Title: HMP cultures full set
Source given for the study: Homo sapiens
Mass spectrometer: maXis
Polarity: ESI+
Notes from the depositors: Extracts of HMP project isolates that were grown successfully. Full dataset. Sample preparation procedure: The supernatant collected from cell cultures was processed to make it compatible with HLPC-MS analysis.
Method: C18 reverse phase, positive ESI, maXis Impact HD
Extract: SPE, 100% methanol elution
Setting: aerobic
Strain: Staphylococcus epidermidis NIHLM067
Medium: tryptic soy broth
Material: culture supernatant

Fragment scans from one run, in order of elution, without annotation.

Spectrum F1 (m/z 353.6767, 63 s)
84.037: 12 / 84.075: 35 / 86.089: 31 / 102.048: 15 / 104.047: 41 / 110.063: 6 /
120.076: 37 / 127.082: 100 / 128.085: 11 / 129.097: 24 / 130.080: 28 / 132.098: 4 /
141.056: 5 / 147.108: 30 / 155.078: 7 / 159.074: 14 / 166.083: 11 / 175.088: 100 /
175.121: 4 / 176.094: 7 / 181.056: 10 / 187.070: 12 / 188.070: 4 / 195.077: 5 /
199.069: 5 / 201.124: 13 / 203.082: 15 / 208.072: 4 / 217.080: 7 / 223.104: 7 /
232.097: 4 / 245.078: 7 / 260.196: 51 / 261.088: 6 / 274.134: 4 / 318.157: 10

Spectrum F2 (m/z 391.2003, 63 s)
84.038: 8 / 84.073: 9 / 86.089: 14 / 101.067: 4 / 102.048: 6 / 110.067: 8 /
112.069: 4 / 120.075: 22 / 129.098: 8 / 130.044: 16 / 136.082: 6 / 147.073: 26 /
150.089: 6 / 199.177: 4 / 212.123: 4 / 217.133: 27 / 223.155: 5 / 229.152: 4 /
230.136: 21 / 231.144: 6 / 231.171: 6 / 234.123: 21 / 235.124: 5 / 244.128: 100 /
245.130: 31 / 246.129: 6 / 249.170: 14 / 271.165: 4 / 277.165: 13 / 307.166: 9 /
309.180: 17 / 355.185: 30 / 357.204: 11 / 373.194: 15 / 375.214: 6 / 391.200: 44

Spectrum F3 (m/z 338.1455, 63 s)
84.037: 77 / 84.073: 22 / 86.089: 51 / 102.050: 73 / 110.065: 24 / 116.068: 17 /
120.079: 23 / 129.095: 38 / 130.046: 85 / 136.072: 40 / 137.073: 13 / 146.060: 11 /
148.058: 89 / 156.074: 21 / 157.094: 36 / 166.091: 18 / 167.078: 13 / 170.037: 12 /
180.076: 100 / 181.057: 29 / 185.088: 17 / 193.096: 28 / 195.107: 12 / 198.100: 14 /
199.069: 33 / 217.080: 30 / 227.068: 29 / 235.089: 17 / 245.076: 86 / 266.127: 11 /
293.163: 21 / 298.140: 19 / 302.124: 14 / 311.125: 10 / 314.130: 15 / 321.157: 17

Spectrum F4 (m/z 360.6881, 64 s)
83.053: 12 / 84.039: 26 / 84.074: 35 / 86.090: 86 / 93.038: 9 / 104.048: 9 /
110.065: 96 / 111.072: 11 / 114.085: 6 / 116.066: 100 / 122.092: 8 / 127.084: 20 /
129.098: 52 / 130.102: 8 / 137.068: 7 / 150.057: 6 / 156.073: 33 / 166.055: 13 /
176.089: 7 / 176.116: 13 / 178.122: 8 / 187.106: 10 / 199.176: 30 / 201.116: 8 /
223.155: 8 / 226.119: 16 / 227.177: 10 / 247.127: 21 / 253.130: 8 / 269.159: 7 /
289.159: 53 / 303.152: 17 / 313.162: 6 / 355.179: 7 / 359.180: 8 / 360.689: 85

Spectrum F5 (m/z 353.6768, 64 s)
84.038: 17 / 84.073: 37 / 86.089: 42 / 101.102: 10 / 102.050: 14 / 104.049: 24 /
110.065: 8 / 120.076: 43 / 127.083: 100 / 129.097: 17 / 130.084: 20 / 147.109: 40 /
155.081: 8 / 156.098: 6 / 159.073: 12 / 166.081: 17 / 169.095: 9 / 172.063: 6 /
175.087: 88 / 181.061: 9 / 187.071: 13 / 187.105: 8 / 188.071: 9 / 199.069: 6 /
201.123: 7 / 203.082: 14 / 205.077: 6 / 228.068: 8 / 233.093: 11 / 245.074: 18 /
253.118: 7 / 260.196: 45 / 261.198: 10 / 281.115: 8 / 294.159: 6 / 352.146: 6

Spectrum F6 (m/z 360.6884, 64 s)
84.038: 10 / 84.074: 26 / 86.089: 100 / 87.094: 7 / 88.034: 6 / 110.066: 62 /
111.068: 4 / 116.065: 93 / 117.070: 4 / 127.082: 19 / 129.097: 32 / 152.144: 5 /
156.076: 17 / 166.058: 7 / 171.054: 4 / 176.084: 5 / 176.108: 4 / 181.057: 6 /
187.107: 11 / 199.152: 4 / 199.180: 55 / 200.183: 12 / 226.118: 7 / 227.175: 43 /
234.124: 5 / 235.125: 7 / 239.143: 4 / 247.128: 26 / 248.132: 4 / 251.151: 4 /
269.164: 5 / 289.158: 22 / 303.155: 16 / 312.155: 4 / 351.677: 4 / 360.688: 53

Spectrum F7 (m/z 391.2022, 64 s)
84.037: 7 / 84.074: 12 / 86.090: 15 / 110.066: 22 / 120.076: 40 / 121.079: 6 /
129.098: 13 / 130.045: 16 / 136.079: 6 / 147.072: 27 / 148.059: 6 / 150.087: 8 /
174.111: 6 / 187.142: 13 / 212.126: 10 / 215.138: 7 / 216.122: 9 / 217.131: 19 /
227.104: 7 / 229.157: 9 / 230.137: 23 / 231.143: 6 / 234.124: 18 / 244.128: 100 /
245.127: 33 / 249.170: 19 / 271.165: 8 / 272.152: 6 / 277.167: 8 / 307.166: 19 /
309.180: 15 / 355.189: 31 / 356.187: 5 / 357.200: 10 / 373.199: 23 / 391.203: 54

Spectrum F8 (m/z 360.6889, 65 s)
83.056: 3 / 84.038: 8 / 84.073: 17 / 86.090: 100 / 87.093: 5 / 95.054: 5 /
110.065: 43 / 116.066: 67 / 127.082: 6 / 129.097: 25 / 130.047: 2 / 130.101: 4 /
156.074: 12 / 166.057: 5 / 175.086: 3 / 176.113: 6 / 181.059: 4 / 184.094: 5 /
187.108: 3 / 199.179: 88 / 200.181: 8 / 209.095: 6 / 223.158: 2 / 226.119: 5 /
227.174: 48 / 228.179: 3 / 235.119: 3 / 239.145: 3 / 244.130: 4 / 247.128: 37 /
248.133: 5 / 251.152: 4 / 289.159: 23 / 303.158: 9 / 359.183: 2 / 360.689: 46

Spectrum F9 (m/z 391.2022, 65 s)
84.073: 20 / 86.090: 27 / 102.047: 6 / 110.065: 7 / 112.107: 9 / 120.076: 38 /
129.098: 9 / 130.043: 10 / 136.072: 12 / 147.073: 30 / 166.053: 6 / 175.107: 24 /
187.142: 77 / 212.128: 9 / 215.137: 34 / 216.141: 8 / 217.132: 18 / 229.152: 7 /
230.138: 44 / 234.122: 29 / 244.129: 100 / 245.127: 23 / 246.129: 6 / 248.153: 6 /
249.170: 21 / 272.173: 6 / 277.165: 16 / 307.165: 13 / 309.181: 24 / 355.187: 55 /
356.183: 8 / 357.199: 11 / 373.195: 23 / 374.201: 10 / 375.212: 7 / 391.201: 66

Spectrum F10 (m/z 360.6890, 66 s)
84.037: 6 / 84.073: 31 / 86.090: 100 / 87.094: 5 / 88.032: 4 / 102.050: 4 /
110.066: 64 / 111.066: 6 / 116.066: 98 / 120.052: 4 / 129.098: 43 / 156.074: 12 /
166.059: 8 / 176.118: 12 / 177.122: 5 / 181.058: 5 / 199.070: 4 / 199.179: 90 /
226.114: 5 / 227.174: 51 / 228.173: 4 / 235.116: 7 / 239.139: 6 / 244.128: 4 /
247.128: 41 / 248.130: 5 / 251.152: 4 / 253.132: 3 / 281.158: 4 / 289.159: 28 /
303.157: 17 / 312.162: 6 / 337.156: 5 / 351.685: 4 / 355.164: 10 / 360.689: 78

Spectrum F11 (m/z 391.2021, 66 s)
84.037: 8 / 84.074: 14 / 86.090: 34 / 102.049: 8 / 116.067: 14 / 120.075: 31 /
129.098: 11 / 130.047: 14 / 136.083: 9 / 142.120: 8 / 147.073: 28 / 148.056: 7 /
166.050: 8 / 175.106: 41 / 176.108: 8 / 187.142: 100 / 188.144: 15 / 215.139: 64 /
216.125: 5 / 216.143: 8 / 217.133: 23 / 229.156: 9 / 230.140: 29 / 234.121: 17 /
244.128: 90 / 245.128: 35 / 249.171: 12 / 277.167: 8 / 307.165: 11 / 309.179: 10 /
355.188: 29 / 356.191: 8 / 357.206: 16 / 373.196: 10 / 376.189: 7 / 391.198: 50

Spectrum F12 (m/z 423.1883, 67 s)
84.037: 12 / 84.074: 4 / 86.089: 10 / 102.049: 24 / 103.050: 3 / 119.046: 4 /
120.076: 100 / 121.079: 10 / 129.097: 5 / 130.046: 4 / 132.078: 3 / 136.072: 27 /
147.075: 4 / 148.056: 4 / 155.080: 6 / 173.090: 29 / 183.078: 3 / 191.117: 3 /
201.086: 24 / 202.089: 3 / 211.145: 5 / 217.118: 6 / 223.107: 68 / 224.107: 8 /
230.139: 3 / 231.119: 4 / 244.127: 5 / 249.159: 20 / 250.163: 5 / 259.105: 3 /
261.141: 7 / 263.100: 3 / 274.121: 3 / 277.153: 6 / 314.176: 6 / 389.175: 3

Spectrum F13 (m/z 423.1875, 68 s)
84.037: 12 / 84.075: 6 / 86.088: 29 / 102.048: 10 / 110.065: 15 / 116.032: 6 /
119.046: 9 / 120.076: 100 / 121.077: 14 / 136.071: 62 / 145.090: 6 / 148.059: 8 /
150.054: 6 / 173.090: 25 / 183.146: 10 / 197.129: 10 / 201.086: 38 / 211.142: 9 /
217.120: 11 / 223.106: 81 / 224.104: 6 / 230.139: 10 / 235.151: 8 / 246.123: 9 /
249.158: 36 / 250.161: 7 / 259.116: 7 / 261.143: 11 / 263.141: 6 / 274.119: 8 /
277.154: 17 / 314.172: 8 / 341.159: 17 / 389.177: 21 / 390.179: 7 / 407.184: 9

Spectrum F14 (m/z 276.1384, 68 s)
83.052: 5 / 84.037: 17 / 84.076: 6 / 86.090: 25 / 87.094: 3 / 91.047: 4 /
103.047: 6 / 110.065: 40 / 111.068: 4 / 116.065: 56 / 117.068: 4 / 120.076: 95 /
121.078: 14 / 123.050: 3 / 129.062: 2 / 129.098: 8 / 130.058: 2 / 136.072: 5 /
138.062: 3 / 155.090: 15 / 158.089: 3 / 176.078: 3 / 186.088: 9 / 186.121: 3 /
188.066: 2 / 201.109: 2 / 203.122: 3 / 221.101: 5 / 231.112: 61 / 232.111: 7 /
233.131: 3 / 248.109: 4 / 259.107: 100 / 260.110: 14 / 266.124: 22 / 271.176: 3

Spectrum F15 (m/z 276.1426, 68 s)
84.037: 11 / 86.090: 23 / 91.047: 3 / 110.066: 38 / 116.065: 69 / 117.069: 3 /
120.076: 79 / 121.079: 6 / 123.051: 2 / 129.097: 6 / 130.061: 2 / 136.070: 3 /
155.089: 15 / 176.080: 5 / 186.089: 10 / 231.111: 60 / 232.116: 9 / 248.111: 3 /
249.096: 7 / 259.107: 100 / 260.110: 15 / 266.126: 16 / 267.126: 2

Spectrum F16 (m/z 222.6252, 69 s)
84.037: 72 / 84.074: 11 / 85.042: 12 / 86.090: 55 / 87.089: 7 / 101.066: 13 /
102.048: 11 / 104.050: 8 / 115.080: 37 / 116.077: 6 / 120.079: 5 / 126.080: 5 /
128.067: 7 / 129.099: 6 / 130.046: 100 / 136.093: 19 / 148.057: 8 / 150.051: 6 /
155.111: 7 / 166.086: 6 / 166.105: 7 / 173.126: 78 / 174.073: 12 / 174.129: 12 /
175.099: 5 / 178.073: 6 / 179.110: 6 / 181.092: 6 / 183.147: 7 / 193.827: 5 /
194.090: 6 / 199.104: 10 / 200.112: 5 / 201.122: 36 / 202.128: 6 / 210.079: 5

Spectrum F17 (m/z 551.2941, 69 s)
86.091: 5 / 93.039: 4 / 110.066: 54 / 113.066: 3 / 116.066: 5 / 120.076: 12 /
129.100: 4 / 136.072: 5 / 141.064: 4 / 155.089: 33 / 158.090: 3 / 168.075: 4 /
176.078: 4 / 186.087: 5 / 221.101: 6 / 231.112: 6 / 244.129: 4 / 249.099: 10 /
259.110: 8 / 260.113: 7 / 266.124: 31 / 267.125: 4 / 276.131: 4 / 282.145: 4 /
287.130: 3 / 288.108: 7 / 299.172: 7 / 305.132: 5 / 323.141: 4 / 373.200: 3 /
408.237: 9 / 414.237: 4 / 436.233: 62 / 437.232: 14 / 438.229: 3 / 551.295: 100

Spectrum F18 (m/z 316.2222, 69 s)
84.038: 25 / 84.073: 22 / 86.090: 100 / 104.045: 8 / 110.070: 6 / 116.068: 8 /
120.077: 8 / 129.097: 16 / 130.046: 12 / 130.061: 9 / 136.046: 5 / 136.071: 6 /
140.067: 5 / 147.046: 5 / 147.105: 9 / 148.058: 12 / 156.073: 7 / 158.084: 5 /
166.078: 5 / 171.081: 5 / 175.083: 5 / 176.084: 6 / 183.107: 8 / 183.146: 7 /
185.135: 5 / 199.179: 74 / 200.184: 8 / 201.124: 6 / 203.135: 20 / 204.142: 6 /
216.123: 8 / 227.175: 27 / 236.181: 5 / 244.125: 6 / 299.164: 5 / 302.113: 8

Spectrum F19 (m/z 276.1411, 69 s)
84.037: 11 / 84.075: 3 / 86.090: 19 / 110.066: 31 / 111.069: 3 / 116.065: 55 /
117.069: 2 / 120.076: 90 / 121.080: 4 / 129.097: 3 / 136.072: 4 / 155.089: 8 /
176.079: 3 / 186.089: 10 / 221.100: 3 / 231.112: 64 / 232.115: 8 / 248.114: 2 /
249.099: 4 / 259.107: 100 / 260.110: 16 / 261.115: 2 / 266.124: 15 / 267.126: 4

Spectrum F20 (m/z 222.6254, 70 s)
84.037: 47 / 84.075: 4 / 86.090: 15 / 94.058: 3 / 101.066: 7 / 102.049: 7 /
104.049: 12 / 106.049: 3 / 108.060: 3 / 110.060: 3 / 111.061: 3 / 115.081: 20 /
116.086: 4 / 120.040: 4 / 130.046: 100 / 131.048: 12 / 132.097: 3 / 133.025: 3 /
136.073: 3 / 136.092: 8 / 137.065: 4 / 138.059: 4 / 147.070: 3 / 148.059: 3 /
156.073: 4 / 166.122: 6 / 173.126: 33 / 174.072: 5 / 176.139: 4 / 181.094: 4 /
191.100: 4 / 201.008: 4 / 201.123: 9 / 206.093: 5 / 210.160: 4 / 217.085: 4

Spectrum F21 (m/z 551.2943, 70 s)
83.052: 3 / 84.039: 3 / 86.090: 7 / 101.064: 3 / 110.065: 54 / 116.064: 3 /
120.075: 11 / 129.099: 3 / 155.090: 24 / 156.092: 3 / 158.091: 3 / 168.077: 6 /
176.078: 6 / 186.085: 8 / 221.101: 4 / 231.111: 11 / 248.118: 3 / 249.097: 9 /
259.107: 9 / 260.110: 7 / 266.125: 23 / 267.125: 4 / 276.134: 11 / 281.158: 3 /
288.108: 9 / 299.171: 6 / 305.140: 9 / 306.117: 3 / 323.147: 10 / 360.690: 3 /
408.236: 9 / 414.233: 4 / 436.230: 52 / 437.235: 10 / 533.285: 3 / 551.294: 100

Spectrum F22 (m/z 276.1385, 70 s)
84.037: 13 / 86.089: 11 / 110.066: 21 / 116.065: 47 / 117.069: 3 / 120.076: 68 /
121.080: 7 / 136.072: 3 / 155.092: 7 / 186.088: 7 / 203.117: 2 / 231.111: 62 /
232.115: 8 / 248.117: 3 / 259.107: 100 / 260.111: 17 / 266.125: 11

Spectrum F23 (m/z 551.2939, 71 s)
83.052: 3 / 86.090: 6 / 110.066: 48 / 111.068: 4 / 116.065: 4 / 120.075: 10 /
123.051: 3 / 136.073: 3 / 155.089: 23 / 170.059: 3 / 176.078: 4 / 186.082: 5 /
203.105: 3 / 217.116: 3 / 221.100: 4 / 231.111: 7 / 249.098: 10 / 259.106: 15 /
260.109: 4 / 266.124: 30 / 267.128: 5 / 276.135: 12 / 277.145: 4 / 288.107: 5 /
299.172: 12 / 305.133: 8 / 306.140: 3 / 323.151: 8 / 360.692: 5 / 408.238: 9 /
414.236: 4 / 436.231: 60 / 437.230: 9 / 516.261: 3 / 548.254: 6 / 551.295: 100

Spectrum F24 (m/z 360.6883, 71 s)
84.038: 8 / 84.074: 16 / 86.090: 7 / 88.031: 2 / 110.066: 56 / 111.069: 3 /
116.066: 100 / 117.068: 5 / 129.098: 35 / 156.074: 4 / 166.059: 4 / 176.115: 8 /
181.058: 3 / 223.153: 3 / 226.118: 4 / 227.067: 2 / 235.120: 3 / 239.142: 3 /
244.129: 3 / 251.150: 6 / 253.129: 6 / 289.159: 38 / 290.161: 3 / 303.156: 15 /
305.175: 2 / 312.160: 5 / 312.661: 2 / 337.152: 3 / 351.683: 4 / 355.162: 5 /
360.688: 94

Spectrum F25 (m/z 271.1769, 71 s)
84.038: 3 / 86.089: 100 / 87.093: 6 / 102.048: 2 / 110.066: 3 / 115.083: 2 /
116.065: 4 / 120.076: 4 / 125.066: 2 / 127.082: 23 / 129.099: 3 / 130.047: 3 /
130.060: 4 / 130.093: 4 / 140.076: 2 / 143.114: 7 / 155.075: 8 / 156.074: 3 /
157.106: 6 / 158.090: 4 / 159.090: 2 / 169.131: 8 / 170.092: 3 / 171.105: 7 /
175.116: 24 / 176.123: 3 / 186.123: 36 / 187.126: 4 / 197.128: 3 / 215.112: 2 /
215.129: 3 / 225.165: 2 / 242.198: 7 / 256.143: 3 / 257.161: 2

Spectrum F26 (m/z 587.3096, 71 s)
84.073: 20 / 86.089: 10 / 110.066: 5 / 116.067: 4 / 129.098: 26 / 133.057: 3 /
139.078: 3 / 181.058: 4 / 182.098: 4 / 203.103: 6 / 209.090: 5 / 215.137: 19 /
216.137: 5 / 217.117: 68 / 218.116: 4 / 226.085: 4 / 226.118: 7 / 243.106: 4 /
244.127: 5 / 245.112: 6 / 254.117: 12 / 316.186: 8 / 355.165: 10 / 373.171: 6 /
422.713: 4 / 465.750: 4 / 479.256: 6 / 527.779: 8 / 551.281: 5 / 569.291: 5 /
578.302: 3 / 578.807: 4 / 579.297: 5 / 584.292: 7 / 585.310: 6 / 587.311: 100

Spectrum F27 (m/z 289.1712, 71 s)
84.037: 21 / 84.074: 100 / 86.090: 11 / 91.049: 10 / 101.102: 16 / 110.067: 14 /
111.066: 8 / 115.082: 10 / 116.066: 21 / 119.044: 13 / 120.077: 49 / 129.097: 64 /
130.058: 10 / 132.076: 8 / 136.069: 54 / 136.105: 8 / 142.119: 38 / 143.121: 10 /
155.114: 13 / 156.074: 8 / 165.051: 9 / 180.113: 10 / 181.132: 31 / 182.063: 9 /
182.082: 8 / 183.148: 18 / 195.113: 10 / 200.137: 17 / 227.107: 9 / 245.124: 8 /
271.215: 18 / 279.134: 32 / 280.131: 12 / 281.198: 19 / 282.177: 21 / 282.205: 9

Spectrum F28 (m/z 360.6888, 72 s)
84.037: 8 / 84.074: 16 / 86.090: 8 / 102.049: 2 / 110.066: 48 / 116.066: 100 /
117.068: 6 / 129.098: 25 / 130.101: 2 / 156.073: 4 / 166.058: 3 / 176.117: 7 /
181.059: 3 / 209.093: 3 / 223.153: 2 / 226.120: 5 / 235.118: 3 / 239.144: 5 /
251.150: 5 / 253.128: 5 / 281.163: 3 / 289.158: 31 / 290.160: 2 / 303.156: 11 /
305.171: 2 / 312.160: 4 / 337.150: 2 / 352.179: 3 / 355.161: 4 / 360.688: 99

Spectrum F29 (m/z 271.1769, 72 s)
84.037: 3 / 86.089: 100 / 87.094: 8 / 97.069: 2 / 112.081: 5 / 116.064: 2 /
127.083: 17 / 129.100: 3 / 130.045: 2 / 130.060: 2 / 130.092: 3 / 143.115: 11 /
155.078: 8 / 157.103: 3 / 159.091: 3 / 169.131: 10 / 171.110: 8 / 175.119: 15 /
185.096: 3 / 186.122: 40 / 187.123: 2 / 207.071: 2 / 227.154: 2 / 242.198: 3 /
254.151: 3 / 256.143: 3 / 257.159: 2

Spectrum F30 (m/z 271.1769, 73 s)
84.038: 13 / 84.073: 3 / 85.021: 3 / 86.090: 100 / 87.095: 4 / 110.065: 8 /
111.066: 4 / 114.096: 4 / 116.064: 8 / 120.076: 13 / 121.082: 3 / 123.048: 3 /
124.041: 3 / 127.082: 15 / 128.078: 4 / 129.106: 3 / 130.046: 3 / 130.089: 3 /
133.096: 5 / 143.113: 3 / 152.028: 3 / 155.077: 12 / 156.076: 4 / 158.089: 3 /
169.129: 4 / 171.112: 16 / 174.082: 3 / 175.118: 17 / 176.114: 3 / 186.123: 42 /
197.125: 3 / 214.789: 3 / 225.153: 3 / 241.160: 2 / 242.194: 3 / 244.130: 3
